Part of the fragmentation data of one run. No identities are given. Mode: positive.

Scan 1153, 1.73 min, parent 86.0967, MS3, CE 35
67.8229 999
67.1286 983

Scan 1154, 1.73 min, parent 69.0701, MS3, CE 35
61.8507 999
65.8226 886
61.9465 881
55.7315 879
53.4587 859
54.2989 856
54.2120 791
60.5142 751
62.2833 746
62.3878 739
54.3794 714
51.3613 711
58.2711 661

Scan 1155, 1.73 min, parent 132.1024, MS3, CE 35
73.0841 999
99.5331 799

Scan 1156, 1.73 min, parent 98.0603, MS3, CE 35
69.0338 999
70.0656 860
52.1100 193
57.1145 188
64.9671 181

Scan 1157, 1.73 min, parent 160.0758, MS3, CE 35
160.0757 999
148.1875 276
74.7029 188
62.3588 184

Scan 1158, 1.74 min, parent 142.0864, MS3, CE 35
98.0595 999
115.0547 634
109.8598 502
58.6506 440
62.7313 418
59.4118 405

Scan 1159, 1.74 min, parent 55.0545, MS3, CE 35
50.1167 999
52.1316 951
52.2927 941
53.1260 900

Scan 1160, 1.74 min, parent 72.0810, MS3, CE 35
56.6932 999
50.3222 952
55.0543 939
63.5933 907
57.0581 876
59.2825 867
59.9303 839
57.5681 838
64.0124 834
51.4307 780
69.6096 771
62.1070 754
68.9865 711
50.2462 704
54.8395 704
50.7672 703

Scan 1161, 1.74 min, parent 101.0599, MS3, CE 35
55.0546 999
71.2247 406
70.2893 370
71.5511 325

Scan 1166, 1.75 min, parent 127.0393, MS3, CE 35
127.0389 999
109.0282 104
53.0389 99
55.0183 24
95.8160 22
106.3316 19

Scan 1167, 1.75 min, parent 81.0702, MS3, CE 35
53.0389 999
79.0547 684
81.0703 431
68.6800 145

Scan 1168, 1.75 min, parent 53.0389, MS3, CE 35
51.0234 999
53.0392 425

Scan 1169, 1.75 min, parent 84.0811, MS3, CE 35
84.0810 999
56.0497 389
82.0657 84
55.0544 69
69.0575 25
67.0543 24
82.0754 14

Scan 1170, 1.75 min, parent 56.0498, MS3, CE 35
53.0159 999
53.0294 944
50.9679 941
53.0234 864
50.4873 840

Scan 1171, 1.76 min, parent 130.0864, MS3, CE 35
84.0813 999
103.7070 995
81.6554 951
106.5873 940

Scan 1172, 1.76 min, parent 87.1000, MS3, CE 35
51.9440 999

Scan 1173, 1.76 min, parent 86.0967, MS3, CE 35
77.8961 999
50.9173 929
77.0903 927
79.1910 923
56.5032 884
63.0661 879
51.5121 866
52.5928 856
63.3737 852
57.7928 830
64.4507 822
72.0694 819
74.6487 804
55.4963 786
50.2317 784
57.2395 781
70.2415 780
63.1800 775

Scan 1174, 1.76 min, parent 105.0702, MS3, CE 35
100.4905 999
93.4192 934
93.2519 923
56.3167 899
55.1021 882
52.2540 850
94.5451 825
102.3858 822
76.5528 780
67.3334 776
60.0515 771
86.0893 759
84.2941 754
82.6448 747

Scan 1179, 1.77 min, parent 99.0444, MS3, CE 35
50.1999 999
90.6209 997
65.2818 980
54.2715 959
54.5611 918
59.5067 911
88.6889 896
81.2200 875
66.7243 873
52.1384 864
72.1990 859
87.2450 854
74.7487 825
58.3360 820
53.0391 815
71.8705 812
81.7102 812

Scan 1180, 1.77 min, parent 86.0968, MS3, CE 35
86.0967 999
69.0705 261

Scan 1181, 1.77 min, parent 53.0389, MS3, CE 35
52.5321 999

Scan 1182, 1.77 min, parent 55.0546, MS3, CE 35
52.5642 999
50.4738 997
51.3351 822

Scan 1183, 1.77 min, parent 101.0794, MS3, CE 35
101.0791 999
75.0785 682

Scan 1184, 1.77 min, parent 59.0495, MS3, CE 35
54.2424 999
57.4756 981
53.0965 822
52.0802 772
56.5703 762
53.9640 695
56.7798 664

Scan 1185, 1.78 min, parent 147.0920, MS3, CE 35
147.0913 999
92.0505 326
136.2251 168
109.8720 164

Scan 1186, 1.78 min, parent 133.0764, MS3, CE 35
133.0768 999
78.0346 417
96.0447 293
88.8855 214
64.4188 197

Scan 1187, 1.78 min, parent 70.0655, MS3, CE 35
70.0654 999
56.5608 892
58.2616 885

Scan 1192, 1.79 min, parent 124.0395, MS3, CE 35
124.0393 999
80.0497 492
78.0341 268
96.0449 123
65.6168 39
85.1402 38

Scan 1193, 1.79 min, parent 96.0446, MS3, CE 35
96.0445 999
78.0341 156
68.0496 99
60.9042 30
60.9108 28

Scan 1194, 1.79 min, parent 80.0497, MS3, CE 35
80.0497 999
53.0390 155
55.3609 17
58.4657 16
56.0214 15

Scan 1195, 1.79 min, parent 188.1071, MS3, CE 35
188.1066 999
148.1797 121
160.1135 120
178.2941 90
178.2659 81
51.6199 60
144.0812 59

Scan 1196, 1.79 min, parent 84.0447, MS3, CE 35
56.0495 999
62.3007 600

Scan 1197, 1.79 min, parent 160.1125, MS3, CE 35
160.1119 999
144.0813 446
56.1511 150
105.0696 147
79.8433 146
86.1275 136
80.6492 134

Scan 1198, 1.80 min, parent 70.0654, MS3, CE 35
70.0653 999
50.1097 43

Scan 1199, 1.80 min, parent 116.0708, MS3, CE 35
89.7567 999
51.8303 866
87.0867 831
72.3949 798
63.7114 769
57.3677 717

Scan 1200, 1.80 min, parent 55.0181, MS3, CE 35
51.2467 999
50.8017 942
52.3873 882

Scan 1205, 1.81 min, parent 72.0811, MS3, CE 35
72.0810 999
70.0654 198
57.0575 156
56.0498 126
55.0546 70

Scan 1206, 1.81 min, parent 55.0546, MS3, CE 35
55.0552 999
52.8882 794
50.2752 730
51.9826 710

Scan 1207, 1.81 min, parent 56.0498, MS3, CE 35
56.0498 999
50.6766 157
52.5190 155

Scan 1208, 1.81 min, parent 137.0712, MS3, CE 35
108.0684 999
137.0695 269
70.2574 239
92.5452 232
70.3335 220

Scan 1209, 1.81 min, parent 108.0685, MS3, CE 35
108.0682 999
80.0499 484
80.0375 453
54.0341 337

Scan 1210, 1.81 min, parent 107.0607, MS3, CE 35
107.0605 999
80.0497 363
54.0342 150
53.0391 135
67.6224 75
86.5955 66

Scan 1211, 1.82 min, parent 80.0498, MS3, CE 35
80.0497 999
53.0388 167
62.3897 18

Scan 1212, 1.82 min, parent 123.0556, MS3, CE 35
80.0494 999
123.0558 868
78.0338 165
96.0442 126
50.7060 109

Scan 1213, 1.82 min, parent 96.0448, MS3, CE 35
96.0447 999
78.0343 283
59.1539 88
86.8081 87

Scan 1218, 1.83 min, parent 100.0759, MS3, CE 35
100.0758 999
56.0497 489
55.0546 105
82.0654 97
73.4128 42
52.2630 35

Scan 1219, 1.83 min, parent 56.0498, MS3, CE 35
56.0498 999
52.4824 129
53.5441 115
50.6502 113
50.9746 106

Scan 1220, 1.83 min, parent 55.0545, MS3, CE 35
50.0367 999

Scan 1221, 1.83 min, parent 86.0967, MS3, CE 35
86.0965 999
66.7796 491

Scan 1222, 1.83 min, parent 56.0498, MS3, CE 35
50.8354 999
50.0577 934
52.1019 802
53.1719 748

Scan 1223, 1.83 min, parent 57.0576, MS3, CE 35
54.5354 999
50.4951 955
52.7670 915
55.0545 887

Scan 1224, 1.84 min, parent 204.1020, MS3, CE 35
204.1020 999
107.0732 240
158.0964 86
144.0810 57
178.2812 54
134.0605 51
187.1006 48
186.0920 41
148.1791 37

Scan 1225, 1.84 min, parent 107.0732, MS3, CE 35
92.0496 999
107.0731 896
65.0389 182
79.0548 64
66.0466 30
54.1900 28
80.0494 25
73.4905 22
67.3455 21

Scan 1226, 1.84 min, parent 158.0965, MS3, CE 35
158.0965 999
143.0732 109
115.0552 42
142.0651 40

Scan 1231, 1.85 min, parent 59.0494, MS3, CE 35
53.9971 999
53.8451 963
50.8033 820
56.9238 812
54.3153 795
54.9431 782
52.3126 769
53.5299 741

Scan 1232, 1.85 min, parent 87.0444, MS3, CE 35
54.4065 999
52.7157 871
81.6706 819
68.0109 805
84.6570 795
65.4015 780
72.6637 777
84.3009 761
55.4098 719
53.1147 716
84.5534 714
65.6216 708
78.9487 689
67.5741 681
85.1237 658
66.5881 647
67.5833 639
55.8156 613

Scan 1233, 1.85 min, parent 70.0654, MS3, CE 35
70.0656 999
60.0950 423
58.5678 405
66.9237 383
50.8511 382
62.5599 378
62.1793 373
66.8010 363
64.5416 356
67.7037 354
63.4756 354
57.7577 340
51.4759 330
66.0256 324

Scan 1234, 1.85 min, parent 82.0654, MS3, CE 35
55.0545 999
82.0649 595
67.0416 338
54.0344 310
77.7811 250

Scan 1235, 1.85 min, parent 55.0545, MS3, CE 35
50.8855 999
51.0746 993
50.6388 971
52.9330 903
53.4955 851

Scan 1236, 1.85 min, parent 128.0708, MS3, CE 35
123.5707 999

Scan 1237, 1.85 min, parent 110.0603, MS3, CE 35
110.0601 999
99.2642 185
99.7364 179
74.6982 173
77.6679 169
63.1499 167
73.1416 167
62.0645 155
69.9685 154
66.4740 153
69.7040 150
59.8269 149
63.2741 146
50.6373 145
81.3518 142
67.8481 138
80.2479 138
53.1751 138

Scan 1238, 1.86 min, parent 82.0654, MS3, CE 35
82.0653 999
67.0425 664
62.7911 473
53.1825 429

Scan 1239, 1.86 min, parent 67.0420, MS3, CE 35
67.0421 999
53.6362 468
51.7900 430

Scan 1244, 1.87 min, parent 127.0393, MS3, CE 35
127.0389 999
53.0389 112
109.0280 97
55.0182 42
110.0251 22
81.0341 21

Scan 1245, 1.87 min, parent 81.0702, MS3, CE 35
53.0388 999
79.0543 727
81.0702 539
54.0346 130
62.5748 120
71.8170 116
77.0395 116

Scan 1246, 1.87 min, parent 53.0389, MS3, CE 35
51.0231 999
53.0390 982

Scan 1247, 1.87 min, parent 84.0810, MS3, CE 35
84.0810 999
56.0497 391
82.0651 80
55.0546 55
67.0547 28
69.0578 24

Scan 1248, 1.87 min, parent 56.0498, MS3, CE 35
52.5777 999
54.5039 983
56.0502 924

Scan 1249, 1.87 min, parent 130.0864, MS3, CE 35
85.0173 999
85.3538 750

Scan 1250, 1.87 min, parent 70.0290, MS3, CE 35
70.0290 999
70.0646 468

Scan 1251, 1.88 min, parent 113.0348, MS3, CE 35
53.1390 999
67.7626 958

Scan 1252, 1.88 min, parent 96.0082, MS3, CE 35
96.0083 999
51.4134 442
78.7070 398

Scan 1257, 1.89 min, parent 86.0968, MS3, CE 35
57.0575 999
60.8170 754
61.6198 678

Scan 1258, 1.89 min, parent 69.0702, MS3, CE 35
61.5882 999
63.7895 894
67.2942 887
50.8780 880
51.9155 873
60.5902 865
51.3136 857
55.6640 828
58.4081 817
65.4832 787
55.0228 785
59.6831 739

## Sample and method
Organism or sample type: Homo sapiens
Instrument: Thermo Fusion Tribrid Orbitrap
Sample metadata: extract: 80% methanol with 0.1% formic acid; material: feces; treatment: defined diet; chromatography: Reversed phase; BEH C18 column (2.1 × 100 mm, 1.7 µm particle size; )
Data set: Global profiling for human feces
